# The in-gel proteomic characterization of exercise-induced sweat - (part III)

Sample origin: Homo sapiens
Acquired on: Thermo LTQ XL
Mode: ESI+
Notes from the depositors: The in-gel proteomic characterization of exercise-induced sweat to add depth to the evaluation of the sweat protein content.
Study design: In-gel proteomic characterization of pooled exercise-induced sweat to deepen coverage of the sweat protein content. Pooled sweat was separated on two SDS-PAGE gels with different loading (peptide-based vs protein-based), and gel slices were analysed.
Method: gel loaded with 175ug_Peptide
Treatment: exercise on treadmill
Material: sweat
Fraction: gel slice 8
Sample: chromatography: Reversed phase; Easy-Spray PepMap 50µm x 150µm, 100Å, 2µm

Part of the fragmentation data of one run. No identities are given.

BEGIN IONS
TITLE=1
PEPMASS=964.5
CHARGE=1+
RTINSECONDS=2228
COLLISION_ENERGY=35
389.2 37
670.3 57
688.3 29
785.4 35
802.4 32
871.3 32
889.5 32
945.6 29
946.4 100
947.4 62
END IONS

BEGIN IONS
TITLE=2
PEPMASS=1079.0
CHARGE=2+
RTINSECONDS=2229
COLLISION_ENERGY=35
946.6 7
964.4 70
1032.8 8
1060.9 27
1061.6 21
1062.7 6
1175.3 15
1176.6 10
1193.4 100
1680.7 7
END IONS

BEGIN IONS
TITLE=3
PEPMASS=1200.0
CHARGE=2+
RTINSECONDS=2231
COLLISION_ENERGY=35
471.3 8
711.4 8
712.3 15
729.3 9
730.4 10
825.4 13
843.4 16
1181.7 37
1182.6 100
1183.6 28
END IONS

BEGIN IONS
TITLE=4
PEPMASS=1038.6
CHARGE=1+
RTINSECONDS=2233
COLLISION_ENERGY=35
357.2 25
452.2 20
470.4 47
551.3 22
569.3 100
654.5 23
664.3 28
682.5 53
711.6 24
826.6 29
END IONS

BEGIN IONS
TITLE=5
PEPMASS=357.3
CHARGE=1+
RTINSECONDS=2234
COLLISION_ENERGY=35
129.1 36
130.1 40
147.1 100
183.1 61
211.0 72
229.2 15
260.3 20
269.0 17
270.1 17
339.1 90
END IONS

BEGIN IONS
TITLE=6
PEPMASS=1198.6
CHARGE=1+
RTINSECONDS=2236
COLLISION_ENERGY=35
470.2 11
613.1 9
711.8 26
729.3 21
824.4 15
842.3 30
941.7 12
1179.8 9
1180.7 48
1181.6 100
END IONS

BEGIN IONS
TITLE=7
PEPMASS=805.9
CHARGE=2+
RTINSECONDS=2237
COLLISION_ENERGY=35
357.2 39
470.4 20
599.9 39
787.3 62
788.3 94
1038.5 85
1123.2 32
1198.6 100
1236.4 32
1254.6 43
END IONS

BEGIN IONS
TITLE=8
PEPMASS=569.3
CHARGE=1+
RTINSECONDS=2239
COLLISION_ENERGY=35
328.1 46
357.1 27
470.2 26
480.2 26
523.1 17
533.1 13
541.3 41
550.5 25
551.2 100
552.1 22
END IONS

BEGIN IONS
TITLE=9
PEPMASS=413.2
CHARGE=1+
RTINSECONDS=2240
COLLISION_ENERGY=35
266.1 10
300.0 9
314.3 6
367.2 40
369.1 15
370.2 7
385.1 71
394.5 27
395.1 100
396.1 23
END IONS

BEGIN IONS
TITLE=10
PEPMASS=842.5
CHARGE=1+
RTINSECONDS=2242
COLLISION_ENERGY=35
357.2 10
387.2 100
438.2 13
456.1 29
485.3 8
502.3 9
555.3 20
569.3 11
824.3 45
825.6 36
END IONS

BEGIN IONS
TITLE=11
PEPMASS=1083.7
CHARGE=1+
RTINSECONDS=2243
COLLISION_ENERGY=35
387.3 8
778.6 2
1048.6 3
1063.4 3
1065.7 65
1066.7 100
END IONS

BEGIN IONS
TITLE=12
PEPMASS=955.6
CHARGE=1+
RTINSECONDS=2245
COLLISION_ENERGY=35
387.4 100
452.1 13
502.4 11
551.4 13
569.2 32
668.3 21
771.7 13
920.5 16
937.5 67
938.5 33
END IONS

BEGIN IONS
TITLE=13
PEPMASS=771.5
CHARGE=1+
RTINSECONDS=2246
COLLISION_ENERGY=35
385.1 19
387.4 69
484.1 17
498.1 9
669.5 100
670.5 35
736.5 12
752.5 18
753.3 69
754.4 41
END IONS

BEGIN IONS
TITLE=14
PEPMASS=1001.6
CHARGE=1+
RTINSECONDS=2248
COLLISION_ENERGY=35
736.4 22
753.4 34
754.4 20
771.5 20
849.3 41
866.4 100
867.5 36
884.5 43
983.4 35
984.5 20
END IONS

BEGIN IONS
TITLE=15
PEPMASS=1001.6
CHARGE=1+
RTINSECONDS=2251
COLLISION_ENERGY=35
736.4 26
753.3 40
754.3 20
771.5 22
849.4 36
866.4 100
867.4 24
884.4 46
982.5 19
983.6 41
END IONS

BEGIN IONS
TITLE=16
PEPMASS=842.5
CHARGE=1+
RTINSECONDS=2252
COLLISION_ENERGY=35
357.2 9
387.3 100
438.1 9
456.1 28
555.3 20
569.2 9
805.6 9
823.7 38
824.5 49
825.6 47
END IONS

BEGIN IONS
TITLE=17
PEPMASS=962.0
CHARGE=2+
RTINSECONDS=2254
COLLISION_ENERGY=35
839.9 68
848.4 64
878.5 81
896.6 48
905.0 52
932.3 49
943.7 37
991.6 66
1045.5 53
1120.6 100
END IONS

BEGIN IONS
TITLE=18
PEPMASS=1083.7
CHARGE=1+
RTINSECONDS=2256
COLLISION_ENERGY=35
387.4 10
778.8 3
1048.7 3
1063.4 4
1064.9 9
1065.7 50
1066.6 100
END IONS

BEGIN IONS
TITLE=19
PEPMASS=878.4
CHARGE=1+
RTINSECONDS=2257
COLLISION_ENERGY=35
664.4 13
765.4 50
779.4 16
833.6 18
842.2 18
843.4 18
850.5 59
859.8 55
860.6 84
861.5 100
END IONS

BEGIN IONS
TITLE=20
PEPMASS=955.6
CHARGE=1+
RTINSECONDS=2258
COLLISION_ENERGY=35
387.4 100
555.4 20
569.2 32
668.4 33
771.4 31
832.9 22
919.0 23
937.1 68
937.8 77
938.6 47
END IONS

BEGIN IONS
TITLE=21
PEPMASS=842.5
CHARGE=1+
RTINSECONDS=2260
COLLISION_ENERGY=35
357.0 11
387.2 100
438.1 16
456.2 30
555.4 18
569.1 17
798.3 10
823.6 19
824.4 72
825.5 49
END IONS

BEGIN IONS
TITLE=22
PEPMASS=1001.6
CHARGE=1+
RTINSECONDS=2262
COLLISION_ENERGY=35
736.2 31
753.4 29
754.4 23
771.3 25
849.4 40
866.4 100
867.4 34
884.3 53
982.5 20
983.5 64
END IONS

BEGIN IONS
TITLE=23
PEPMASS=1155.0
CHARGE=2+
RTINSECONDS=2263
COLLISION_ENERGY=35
964.5 100
1133.0 13
1136.6 11
1137.2 8
1137.8 16
1264.6 7
1327.6 26
1328.5 11
1345.4 91
1832.7 9
END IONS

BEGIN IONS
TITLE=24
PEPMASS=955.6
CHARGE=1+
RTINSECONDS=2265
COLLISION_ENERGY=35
387.4 100
470.3 17
569.3 30
717.4 16
771.6 12
910.4 12
920.6 16
933.0 13
937.2 87
938.3 79
END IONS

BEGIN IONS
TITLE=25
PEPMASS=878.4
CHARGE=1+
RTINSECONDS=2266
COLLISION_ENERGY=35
761.4 15
763.5 15
764.8 16
765.4 48
833.4 19
843.4 16
850.4 68
859.8 39
860.6 88
861.6 100
END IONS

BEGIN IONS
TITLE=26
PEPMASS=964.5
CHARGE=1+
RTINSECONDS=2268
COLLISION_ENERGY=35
670.4 37
686.3 19
687.3 34
704.4 30
848.5 29
849.7 21
872.5 24
945.7 38
946.5 100
947.5 47
END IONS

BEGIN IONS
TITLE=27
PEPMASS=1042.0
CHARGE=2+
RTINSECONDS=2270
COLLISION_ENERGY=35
878.6 36
905.2 26
953.7 17
962.2 30
988.9 33
991.6 30
997.8 100
1025.1 17
1120.6 35
1205.5 23
END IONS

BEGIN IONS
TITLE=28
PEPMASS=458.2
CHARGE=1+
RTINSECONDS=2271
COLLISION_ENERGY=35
230.0 22
343.2 19
345.1 100
413.2 30
415.0 38
423.2 22
430.2 75
439.3 20
440.1 84
441.1 51
END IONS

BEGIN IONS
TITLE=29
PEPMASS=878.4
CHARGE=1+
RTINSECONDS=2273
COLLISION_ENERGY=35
761.5 13
763.7 23
765.3 63
779.4 14
833.6 18
843.4 16
850.5 59
859.7 49
860.6 100
861.5 89
END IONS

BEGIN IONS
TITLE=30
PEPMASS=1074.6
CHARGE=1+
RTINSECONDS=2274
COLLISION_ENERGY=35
504.3 29
617.5 32
685.2 32
702.4 30
780.3 33
798.3 80
846.6 100
1055.9 96
1056.7 87
1057.7 32
END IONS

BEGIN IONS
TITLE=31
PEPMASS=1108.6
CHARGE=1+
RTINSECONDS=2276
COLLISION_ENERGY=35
627.2 23
644.3 73
763.4 27
882.4 32
937.6 16
995.0 15
1072.4 15
1089.8 52
1090.9 86
1091.7 100
END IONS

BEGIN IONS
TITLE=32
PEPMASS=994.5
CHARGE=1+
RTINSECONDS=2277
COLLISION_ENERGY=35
879.9 8
881.5 10
949.7 8
950.6 14
958.4 19
959.6 13
966.5 30
975.3 12
976.4 100
977.4 59
END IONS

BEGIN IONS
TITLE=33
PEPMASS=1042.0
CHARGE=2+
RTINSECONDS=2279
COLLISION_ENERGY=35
878.4 77
896.5 54
905.2 66
962.2 56
989.1 100
991.4 64
997.5 99
998.2 97
1023.6 57
1120.6 74
END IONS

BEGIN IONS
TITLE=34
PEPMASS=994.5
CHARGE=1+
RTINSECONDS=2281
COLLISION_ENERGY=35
880.7 11
881.6 14
950.6 20
958.6 21
959.6 15
965.8 16
966.7 38
975.8 46
976.6 100
977.5 69
END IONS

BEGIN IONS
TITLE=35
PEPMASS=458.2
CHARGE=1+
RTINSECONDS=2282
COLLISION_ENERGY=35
230.1 16
344.6 19
345.2 38
413.1 17
415.0 34
423.3 17
429.5 16
430.2 50
439.9 100
441.0 49
END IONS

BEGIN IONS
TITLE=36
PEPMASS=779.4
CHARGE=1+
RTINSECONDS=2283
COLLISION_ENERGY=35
551.5 29
664.6 32
666.3 39
734.6 19
743.1 28
744.3 23
751.3 32
760.5 52
761.4 100
762.5 70
END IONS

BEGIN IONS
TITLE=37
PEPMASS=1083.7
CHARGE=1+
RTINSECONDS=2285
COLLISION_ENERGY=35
387.4 9
679.6 3
820.4 10
1007.8 3
1039.8 3
1048.7 4
1063.4 3
1064.8 17
1065.9 91
1066.8 100
END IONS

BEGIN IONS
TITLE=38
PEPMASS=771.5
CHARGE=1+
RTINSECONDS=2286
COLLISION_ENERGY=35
387.3 50
648.8 18
669.4 100
670.4 35
676.9 15
735.0 14
751.1 14
752.4 23
753.1 94
754.3 49
END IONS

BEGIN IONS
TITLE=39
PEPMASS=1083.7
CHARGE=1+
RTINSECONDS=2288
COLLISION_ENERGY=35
387.3 8
820.5 12
968.8 4
1047.7 3
1048.7 5
1051.1 5
1061.3 3
1065.1 15
1065.8 76
1066.8 100
END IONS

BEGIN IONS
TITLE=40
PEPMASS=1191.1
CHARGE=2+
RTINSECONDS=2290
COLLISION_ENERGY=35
612.4 8
740.5 12
1040.2 31
1070.7 14
1146.6 9
1150.2 8
1159.2 100
1172.7 22
1173.8 11
1339.7 48
END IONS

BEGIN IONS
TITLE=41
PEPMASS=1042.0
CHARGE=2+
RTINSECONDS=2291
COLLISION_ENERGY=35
876.6 40
878.6 45
988.9 47
989.5 48
997.5 82
998.2 70
1011.6 61
1023.6 100
1024.7 93
1120.5 52
END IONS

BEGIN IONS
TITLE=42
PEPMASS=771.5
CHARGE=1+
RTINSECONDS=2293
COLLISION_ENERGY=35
387.4 43
656.9 18
669.4 100
670.5 57
735.1 14
735.8 13
751.1 15
752.6 67
753.5 77
754.6 23
END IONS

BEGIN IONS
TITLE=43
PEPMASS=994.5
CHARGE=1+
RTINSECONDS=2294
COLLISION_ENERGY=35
881.5 10
948.9 13
957.8 10
958.6 11
959.5 17
965.7 13
966.7 27
975.5 30
976.6 100
977.6 53
END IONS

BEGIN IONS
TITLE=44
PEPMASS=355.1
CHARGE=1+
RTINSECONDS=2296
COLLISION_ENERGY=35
266.5 8
267.1 100
284.5 8
285.1 10
291.1 14
311.1 7
327.1 11
336.4 14
337.0 44
338.0 6
END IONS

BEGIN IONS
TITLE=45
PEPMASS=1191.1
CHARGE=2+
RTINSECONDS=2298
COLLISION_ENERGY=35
740.3 11
1040.3 30
1070.6 11
1150.5 9
1158.8 9
1159.5 100
1173.5 12
1339.7 42
1340.8 17
1538.8 8
END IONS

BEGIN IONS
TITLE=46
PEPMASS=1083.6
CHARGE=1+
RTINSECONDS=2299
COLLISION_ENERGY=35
387.3 6
564.5 3
820.4 3
1039.6 3
1048.1 9
1049.6 4
1062.8 3
1065.1 22
1065.8 66
1066.7 100
END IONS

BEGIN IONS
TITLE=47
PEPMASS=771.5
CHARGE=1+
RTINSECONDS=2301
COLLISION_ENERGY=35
387.3 56
635.0 16
656.9 20
669.4 81
670.5 36
735.0 18
751.0 18
752.3 19
753.1 100
754.3 27
END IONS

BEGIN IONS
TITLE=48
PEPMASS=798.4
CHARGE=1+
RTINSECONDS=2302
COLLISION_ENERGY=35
662.0 9
669.4 100
684.1 17
753.8 9
762.1 16
770.4 32
778.0 12
779.3 8
780.1 65
781.4 18
END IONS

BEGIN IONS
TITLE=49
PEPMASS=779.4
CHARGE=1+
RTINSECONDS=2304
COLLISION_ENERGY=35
480.2 23
551.3 24
664.4 36
666.5 35
734.6 26
743.2 28
751.4 28
760.7 100
761.5 82
762.4 81
END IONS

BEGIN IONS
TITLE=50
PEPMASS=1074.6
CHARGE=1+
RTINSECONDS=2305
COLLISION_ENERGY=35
685.2 33
797.3 29
798.4 36
846.6 32
959.9 30
1041.6 44
1042.4 39
1055.4 48
1056.4 100
1057.7 57
END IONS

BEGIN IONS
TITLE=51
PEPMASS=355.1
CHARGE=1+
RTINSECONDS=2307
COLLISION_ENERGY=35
267.0 100
284.9 10
291.0 14
311.1 7
327.2 7
336.5 16
337.1 40
338.0 5
339.1 5
354.7 4
END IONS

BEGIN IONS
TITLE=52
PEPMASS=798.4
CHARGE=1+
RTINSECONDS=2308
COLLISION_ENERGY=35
661.9 8
669.3 100
676.0 8
683.9 19
704.2 11
762.0 14
770.4 30
779.8 56
780.6 34
781.4 20
END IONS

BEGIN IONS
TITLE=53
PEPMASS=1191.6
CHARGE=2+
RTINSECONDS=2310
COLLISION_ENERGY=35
740.4 15
1040.3 32
1041.0 31
1127.7 16
1159.0 73
1159.9 100
1173.6 46
1174.6 34
1339.7 68
1340.9 31
END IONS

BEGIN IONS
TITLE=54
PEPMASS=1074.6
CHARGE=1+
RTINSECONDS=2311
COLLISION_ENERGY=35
617.5 22
702.1 29
798.5 37
815.4 20
846.5 54
928.5 31
1041.8 29
1043.1 24
1056.2 100
1057.2 35
END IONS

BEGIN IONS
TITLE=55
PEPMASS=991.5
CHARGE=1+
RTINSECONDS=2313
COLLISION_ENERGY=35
876.8 28
878.5 44
892.6 19
927.8 25
946.6 21
955.1 24
963.9 42
972.8 30
973.5 100
974.6 59
END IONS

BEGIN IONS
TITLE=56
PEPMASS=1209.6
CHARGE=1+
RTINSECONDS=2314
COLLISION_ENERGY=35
1076.6 5
1163.4 4
1165.6 9
1172.7 13
1173.6 16
1174.5 6
1181.8 3
1190.5 100
1191.5 88
1192.6 15
END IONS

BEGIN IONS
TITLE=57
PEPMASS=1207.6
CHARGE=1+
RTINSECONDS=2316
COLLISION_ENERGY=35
894.5 3
988.4 3
1004.4 4
1075.2 3
1161.3 3
1171.7 14
1172.6 10
1179.6 6
1189.5 100
1190.6 32
END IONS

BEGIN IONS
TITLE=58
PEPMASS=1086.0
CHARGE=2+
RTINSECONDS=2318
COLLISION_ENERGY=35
946.6 11
964.0 24
964.6 90
1067.7 53
1068.7 42
1069.7 13
1189.5 33
1190.6 21
1207.5 100
1694.5 15
END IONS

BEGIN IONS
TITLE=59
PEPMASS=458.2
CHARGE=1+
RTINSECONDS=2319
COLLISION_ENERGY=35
345.1 74
413.3 28
414.1 18
415.1 45
422.3 17
423.2 18
430.1 78
439.5 57
440.1 100
441.1 56
END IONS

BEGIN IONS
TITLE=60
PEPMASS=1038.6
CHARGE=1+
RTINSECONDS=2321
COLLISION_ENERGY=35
357.3 23
470.3 30
569.2 50
664.4 26
682.3 32
826.5 25
924.1 23
925.4 27
944.5 54
1020.1 100
END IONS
